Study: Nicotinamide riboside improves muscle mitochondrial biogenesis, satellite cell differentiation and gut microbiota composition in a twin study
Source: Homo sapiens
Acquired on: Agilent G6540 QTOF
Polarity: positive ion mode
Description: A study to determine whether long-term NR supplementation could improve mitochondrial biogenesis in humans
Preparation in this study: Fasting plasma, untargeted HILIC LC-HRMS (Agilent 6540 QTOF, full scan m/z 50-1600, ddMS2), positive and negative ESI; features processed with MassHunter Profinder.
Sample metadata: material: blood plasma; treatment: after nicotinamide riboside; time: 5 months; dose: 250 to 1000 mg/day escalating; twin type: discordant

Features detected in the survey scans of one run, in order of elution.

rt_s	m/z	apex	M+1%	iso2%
114	472.374	5.3e2	-	-
114	429.340	4.7e2	-	-
114	325.204	4.7e2	-	-
114	257.224	4.6e2	-	-
114	123.056	4.1e2	-	-
114	322.285	8.2e2	-	-
114	237.233	8.2e2	-	-
114	337.275	5.6e2	-	-
114	181.168	4.2e2	-	-
114	732.548	4.0e2	-	-
114	59.060	3.8e2	-	-
115	244.191	1.2e3	-	-
115	100.050	7.2e2	-	-
115	562.349	5.8e2	-	-
115	422.344	5.8e2	-	-
115	140.070	5.5e2	-	-
115	453.396	1.1e3	-	-
115	476.276	1.0e3	-	-
115	136.050	6.8e2	-	-
115	266.106	3.9e2	-	-
116	626.303	1.6e3	46	-
116	664.457	1.2e3	32	-
116	311.314	9.9e2	-	-
116	425.366	7.7e2	-	-
116	150.127	5.0e2	-	-
116	546.351	4.8e2	-	-
116	224.127	4.7e2	-	-
116	536.335	4.5e2	-	-
116	408.331	4.3e2	-	-
116	279.161	4.2e2	-	-
116	364.142	4.2e2	-	-
117	112.039	9.7e2	-	-
117	530.323	7.2e2	-	-
117	346.134	3.9e2	-	-
117	313.156	1.3e3	-	-
117	454.377	4.3e2	-	-
118	192.106	1.6e3	-	-
118	276.196	1.4e3	-	-
118	551.210	8.3e2	-	-
118	285.297	7.4e2	-	-
118	570.258	7.1e2	-	-
118	508.340	6.0e2	-	-
118	251.154	5.2e2	-	-
119	378.324	9.5e2	-	-
119	546.254	8.2e2	-	-
119	322.284	7.5e2	-	-
119	1073.554	6.9e2	-	-
119	290.284	6.4e2	-	-
119	615.182	5.1e2	-	-
119	210.160	4.5e2	-	-
119	1051.580	1.5e3	59	29
119	564.248	1.2e3	43	-
119	644.490	9.9e2	-	-
119	257.121	9.0e2	-	-
119	206.119	6.6e2	-	-
119	148.112	5.0e2	-	-
119	679.509	4.6e2	-	-
119	195.147	4.6e2	-	-
119	369.347	4.3e2	-	-
119	659.514	4.2e2	-	-
120	550.288	1.7e3	-	-
120	227.174	1.3e3	-	-
120	235.120	7.5e2	-	-
120	498.346	7.2e2	-	-
120	707.491	6.1e2	-	-
120	1049.559	4.4e2	-	-
120	169.133	4.3e2	-	-
120	195.188	4.1e2	-	-
120	1027.575	1.0e3	73	-
120	174.123	7.7e2	-	-
120	239.146	5.2e2	-	-
120	272.232	4.6e2	-	-
121	337.142	9.2e2	-	-
121	540.249	9.2e2	-	-
121	1025.563	5.7e2	-	-
121	193.142	5.3e2	-	-
121	243.207	5.0e2	-	-
121	214.180	4.9e2	-	-
121	454.372	4.3e2	-	-
121	591.182	4.1e2	-	-
122	601.265	1.1e3	42	-
122	239.150	7.9e2	-	-
122	1003.578	6.7e2	85	79
122	806.564	4.4e2	-	-
122	157.170	4.3e2	-	-
122	170.129	4.2e2	-	-
122	391.285	5.7e2	-	-
122	494.320	5.1e2	-	-
122	672.521	4.4e2	-	-
122	203.064	4.3e2	-	-
122	145.076	4.1e2	-	-
122	410.349	4.1e2	-	-
122	396.359	3.9e2	-	-
123	380.337	2.0e3	27	-
123	200.092	7.0e2	-	-
123	180.102	6.7e2	-	-
123	289.293	6.0e2	-	-
123	171.146	4.8e2	-	-
123	985.618	3.8e2	-	-
123	534.316	1.9e3	30	-
123	199.129	7.7e2	-	-
123	398.375	4.3e2	-	-
123	251.161	4.1e2	-	-
124	259.104	8.8e2	-	-
124	983.608	7.9e2	-	-
124	134.117	7.5e2	-	-
124	520.281	7.3e2	-	-
124	628.495	5.4e2	-	-
124	325.203	4.5e2	-	-
124	92.934	4.2e2	-	-
125	959.611	7.8e2	-	-
125	981.591	7.1e2	53	-
125	961.621	6.1e2	54	-
125	354.339	5.5e2	-	-
125	301.139	1.1e3	-	-
125	226.180	1.0e3	-	-
125	247.108	7.6e2	-	-
125	679.511	7.0e2	-	-
125	199.107	6.1e2	-	-
125	296.159	5.7e2	-	-
126	248.093	1.2e3	-	-
126	378.179	1.1e3	-	-
126	136.076	6.0e2	-	-
126	111.092	4.0e2	-	-
126	148.043	1.1e3	-	-
126	140.071	1.0e3	-	-
126	518.264	8.8e2	-	-
126	112.050	7.4e2	-	-
126	224.129	6.7e2	-	-
126	234.098	5.0e2	-	-
126	129.066	4.5e2	-	-
126	394.315	3.9e2	-	-
127	105.954	1.6e3	-	-
127	126.067	1.5e3	-	-
127	381.340	5.8e2	-	-
127	322.288	4.9e2	-	-
127	396.334	4.6e2	-	-
127	566.568	4.0e2	-	-
127	119.089	3.9e2	-	-
127	528.428	3.9e2	-	-
127	372.275	3.8e2	-	-
128	336.314	1.1e3	-	-
128	266.222	7.0e2	-	-
128	428.381	6.0e2	-	-
128	349.248	6.0e2	-	-
128	155.118	4.2e2	-	-
128	656.311	6.0e2	-	-
128	372.347	4.1e2	-	-
129	977.561	1.6e3	60	27
129	166.072	7.7e2	-	-
129	333.145	7.0e2	-	-
129	364.308	6.6e2	-	-
129	300.204	6.6e2	-	-
129	283.200	5.4e2	-	-
129	142.096	5.0e2	-	-
129	274.164	4.3e2	-	-
129	230.175	4.1e2	-	-
130	522.257	1.7e3	23	-
130	516.249	1.5e3	30	-
130	139.049	7.3e2	-	-
130	999.538	6.6e2	-	-
130	702.538	5.9e2	-	-
130	567.180	5.0e2	-	-
130	422.347	3.9e2	-	-
130	344.228	3.9e2	-	-
130	357.688	9.4e2	-	-
130	672.526	6.3e2	-	-
130	337.275	6.0e2	-	-
130	454.380	5.3e2	-	-
131	308.295	1.7e3	-	-
131	697.338	1.3e3	59	-
131	212.144	1.1e3	-	-
131	931.577	9.7e2	68	-
131	90.935	5.5e2	-	-
131	183.070	5.1e2	-	-
131	115.086	3.9e2	-	-
131	144.102	1.8e3	-	-
131	953.561	7.5e2	-	-
131	333.298	6.2e2	-	-
131	472.375	4.8e2	-	-
131	223.216	4.4e2	-	-
131	332.209	4.4e2	-	-
132	245.186	2.0e3	18	-
132	358.093	7.3e2	-	-
132	492.248	5.2e2	-	-
133	318.180	8.0e2	-	-
133	907.576	6.3e2	53	-
133	230.139	6.2e2	-	-
133	237.230	5.6e2	-	-
133	181.170	5.5e2	-	-
133	436.279	4.4e2	-	-
133	153.138	4.3e2	-	-
133	408.331	4.2e2	-	-
133	377.326	1.2e3	-	-
133	498.260	1.1e3	-	-
133	117.102	8.9e2	-	-
133	243.207	7.0e2	-	-
133	334.137	4.6e2	-	-
133	150.078	4.4e2	-	-
133	201.087	4.1e2	-	-
133	172.133	4.0e2	-	-
134	184.062	5.9e2	-	-
134	224.127	4.9e2	-	-
134	497.421	7.7e2	-	-
134	195.184	6.6e2	-	-
134	251.184	4.8e2	-	-
134	193.143	4.3e2	-	-
135	251.156	4.9e2	-	-
135	123.054	4.1e2	-	-
135	195.148	3.9e2	-	-
136	663.454	2.3e3	-	-
136	271.091	1.7e3	-	-
136	214.180	5.2e2	-	-
136	410.348	5.2e2	-	-
136	60.080	4.6e2	-	-
136	452.277	1.6e3	-	-
136	190.144	4.7e2	-	-
137	299.142	6.7e2	-	-
137	203.064	5.7e2	-	-
137	474.258	5.1e2	-	-
137	472.369	5.1e2	-	-
137	227.175	1.3e3	-	-
137	299.139	5.3e2	-	-
138	229.199	4.8e2	-	-
138	786.598	4.4e2	-	-
138	398.375	4.3e2	-	-
138	396.356	3.9e2	-	-
139	296.150	1.3e3	-	-
139	181.134	6.1e2	-	-
139	302.196	5.8e2	-	-
139	157.170	4.7e2	-	-
139	391.283	4.3e2	-	-
139	283.176	4.2e2	-	-
139	206.191	3.9e2	-	-
139	454.370	4.7e2	-	-
140	466.298	7.7e2	-	-
140	187.106	5.1e2	-	-
140	213.141	4.7e2	-	-
141	527.434	1.2e3	-	-
141	168.123	8.8e2	-	-
141	300.203	4.3e2	-	-
141	285.297	7.2e2	-	-
142	234.222	7.5e2	-	-
142	365.344	5.8e2	-	-
142	136.050	5.3e2	-	-
142	280.239	4.1e2	-	-
142	425.366	6.6e2	-	-
142	111.056	5.4e2	-	-
143	521.271	4.9e2	-	-
143	147.984	4.6e2	-	-
143	111.091	4.2e2	-	-
144	272.232	5.0e2	-	-
144	524.366	6.4e2	-	-
145	155.081	9.8e2	-	-
145	262.253	6.6e2	-	-
145	484.407	6.1e2	-	-
145	156.103	9.2e2	-	-
145	229.198	7.6e2	-	-
145	158.965	5.8e2	-	-
145	406.328	4.8e2	-	-
145	162.127	4.6e2	-	-
145	356.078	4.3e2	-	-
147	162.130	5.2e2	-	-
147	384.347	1.6e3	-	-
147	326.146	1.0e3	-	-
147	193.143	7.6e2	-	-
147	304.129	5.6e2	-	-
148	155.118	4.6e2	-	-
148	746.560	4.1e2	-	-
148	195.123	1.8e3	-	-
148	381.338	4.5e2	-	-
149	378.325	8.0e2	-	-
149	429.338	5.1e2	-	-
150	448.305	7.8e2	-	-
150	289.292	4.8e2	-	-
150	89.059	3.8e2	-	-
151	158.118	9.2e2	-	-
151	226.181	6.8e2	-	-
151	430.295	5.2e2	-	-
151	142.097	5.0e2	-	-
151	211.145	4.3e2	-	-
152	488.299	1.2e3	31	-
152	466.317	8.2e2	-	-
152	210.159	7.9e2	-	-
152	454.371	5.8e2	-	-
152	585.474	5.5e2	-	-
152	285.296	5.3e2	-	-
152	283.175	5.0e2	-	-
152	224.131	4.4e2	-	-
152	352.325	4.1e2	-	-
152	354.333	4.0e2	-	-
152	469.393	7.7e2	-	-
152	171.150	6.9e2	-	-
153	453.340	4.7e2	-	-
153	440.382	4.6e2	-	-
153	256.175	4.6e2	-	-
153	483.408	1.5e3	-	-
153	659.511	5.5e2	-	-
153	309.299	5.3e2	-	-
153	243.207	5.2e2	-	-
154	64.016	2.1e3	-	-
154	260.150	1.4e3	-	-
154	255.099	9.6e2	-	-
154	378.328	6.1e2	-	-
155	279.169	9.7e2	-	-
155	148.111	6.3e2	-	-
155	114.126	5.8e2	-	-
155	182.103	4.4e2	-	-
155	422.346	4.4e2	-	-
155	782.567	4.3e2	-	-
155	396.358	3.9e2	-	-
155	358.093	7.2e2	-	-
155	195.148	7.0e2	-	-
155	312.154	6.3e2	-	-
155	156.113	5.3e2	-	-
155	172.097	4.4e2	-	-
156	122.081	1.3e3	-	-
156	382.379	8.0e2	-	-
156	157.135	5.9e2	-	-
156	300.042	5.4e2	-	-
156	250.178	4.5e2	-	-
156	364.142	4.5e2	-	-
156	59.060	4.3e2	-	-
156	227.174	1.4e3	-	-
156	259.014	1.1e3	-	-
156	199.128	1.1e3	-	-
156	302.196	9.8e2	-	-
156	315.090	4.2e2	-	-
157	707.491	8.7e2	-	-
157	242.221	7.1e2	-	-
157	80.947	6.0e2	-	-
157	105.042	5.9e2	-	-
157	170.128	4.8e2	-	-
157	330.097	4.7e2	-	-
157	287.096	4.4e2	-	-
157	381.343	4.0e2	-	-
158	333.300	6.7e2	-	-
158	312.160	5.6e2	-	-
158	251.181	4.4e2	-	-
158	114.054	9.3e2	-	-
158	428.382	7.7e2	-	-
158	213.197	4.8e2	-	-
158	141.102	4.5e2	-	-
158	703.542	4.3e2	-	-
159	364.308	6.1e2	-	-
159	133.077	5.0e2	-	-
159	675.674	4.2e2	-	-
159	385.346	4.0e2	-	-
159	316.321	8.1e2	-	-
160	571.462	1.0e3	-	-
160	231.084	9.4e2	-	-
160	209.103	9.2e2	-	-
160	153.139	5.0e2	-	-
160	158.117	4.6e2	-	-
160	601.470	4.3e2	-	-
160	213.144	4.1e2	-	-
161	299.138	7.6e2	-	-
161	522.353	6.1e2	-	-
161	174.124	5.2e2	-	-
161	263.109	4.3e2	-	-
161	172.133	4.1e2	-	-
161	200.165	3.8e2	-	-
162	311.314	1.1e3	-	-
162	251.154	5.3e2	-	-
162	454.373	4.1e2	-	-
163	239.149	8.2e2	-	-
163	256.175	4.1e2	-	-
163	122.095	1.1e3	-	-
163	114.091	5.7e2	-	-
163	381.339	5.4e2	-	-
163	218.140	5.0e2	-	-
163	62.929	4.0e2	-	-
164	538.537	6.1e2	-	-
164	786.604	5.2e2	-	-
164	682.350	5.1e2	-	-
164	192.102	9.2e2	-	-
164	325.202	4.5e2	-	-
164	410.347	4.2e2	-	-
165	227.175	1.3e3	-	-
165	363.310	6.3e2	-	-
165	139.050	5.3e2	-	-
165	422.345	5.0e2	-	-
165	746.564	4.5e2	-	-
166	194.118	2.0e3	-	-
166	192.139	1.6e3	-	-
166	244.191	1.1e3	-	-
166	119.088	6.6e2	-	-
166	210.161	6.6e2	-	-
166	181.170	4.1e2	-	-
166	289.295	5.8e2	-	-
166	195.185	3.9e2	-	-
167	243.134	6.1e2	-	-
167	381.345	5.6e2	-	-
167	354.340	4.2e2	-	-
167	142.096	4.2e2	-	-
167	242.223	5.8e2	-	-
167	185.165	4.2e2	-	-
167	89.059	4.1e2	-	-
168	226.161	1.4e3	-	-
168	322.286	8.0e2	-	-
